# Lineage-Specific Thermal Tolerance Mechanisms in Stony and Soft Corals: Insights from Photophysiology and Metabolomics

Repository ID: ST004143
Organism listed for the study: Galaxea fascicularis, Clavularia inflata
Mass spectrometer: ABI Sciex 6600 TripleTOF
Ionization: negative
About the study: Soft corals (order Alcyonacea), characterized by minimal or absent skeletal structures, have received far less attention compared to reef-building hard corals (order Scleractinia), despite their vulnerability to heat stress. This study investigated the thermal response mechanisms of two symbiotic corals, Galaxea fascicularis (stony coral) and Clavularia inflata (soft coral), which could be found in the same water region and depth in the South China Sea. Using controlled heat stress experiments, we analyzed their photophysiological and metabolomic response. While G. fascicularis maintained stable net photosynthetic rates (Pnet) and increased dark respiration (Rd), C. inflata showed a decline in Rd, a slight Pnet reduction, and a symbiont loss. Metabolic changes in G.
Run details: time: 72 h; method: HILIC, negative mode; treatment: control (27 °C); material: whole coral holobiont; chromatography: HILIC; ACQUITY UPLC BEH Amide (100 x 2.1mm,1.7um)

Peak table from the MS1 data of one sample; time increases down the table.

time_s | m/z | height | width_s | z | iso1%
89 | 390.103 | 8.5e3 | 6 | - | -
89 | 439.133 | 7.0e3 | 25 | - | -
89 | 346.095 | 6.7e3 | 24 | - | -
89 | 171.028 | 5.5e3 | 5 | - | -
89 | 435.124 | 4.5e3 | 13 | - | -
89 | 223.030 | 4.0e3 | 86 | - | -
89 | 598.324 | 3.4e3 | 7 | - | -
89 | 643.327 | 3.1e3 | 4 | - | -
89 | 491.142 | 2.2e3 | 7 | - | -
90 | 250.071 | 2.6e4 | 22 | - | -
90 | 124.004 | 1.2e4 | 21 | - | -
90 | 253.052 | 4.2e3 | 17 | - | -
90 | 692.387 | 4.0e3 | 6 | - | -
90 | 449.138 | 3.6e3 | 23 | - | -
90 | 252.083 | 3.2e3 | 6 | - | -
90 | 755.419 | 2.8e3 | 6 | - | -
90 | 578.319 | 2.8e3 | 6 | - | -
91 | 491.320 | 2.0e4 | 9 | 1 | 27
91 | 619.329 | 1.3e4 | 5 | - | -
91 | 175.016 | 9.1e3 | 6 | - | -
91 | 142.051 | 8.2e3 | 30 | - | -
91 | 698.516 | 8.0e3 | 10 | - | -
91 | 142.014 | 7.8e3 | 14 | - | -
91 | 232.045 | 7.5e3 | 16 | - | -
91 | 337.103 | 7.0e3 | 49 | - | -
91 | 322.023 | 6.3e3 | 7 | - | -
91 | 575.338 | 5.7e3 | 7 | - | -
91 | 515.320 | 5.6e3 | 7 | - | -
91 | 737.416 | 5.2e3 | 18 | - | -
91 | 741.516 | 3.9e3 | 8 | - | -
91 | 301.066 | 3.9e3 | 19 | - | -
91 | 575.191 | 3.2e3 | 5 | - | -
91 | 591.210 | 2.5e3 | 6 | - | -
91 | 200.056 | 2.4e3 | 17 | - | -
92 | 551.341 | 2.9e4 | 8 | - | -
92 | 619.334 | 1.4e4 | 5 | - | -
92 | 467.140 | 8.9e3 | 23 | - | -
92 | 425.119 | 5.4e3 | 19 | - | -
92 | 302.071 | 3.1e3 | 21 | - | -
92 | 726.370 | 2.8e3 | 5 | - | -
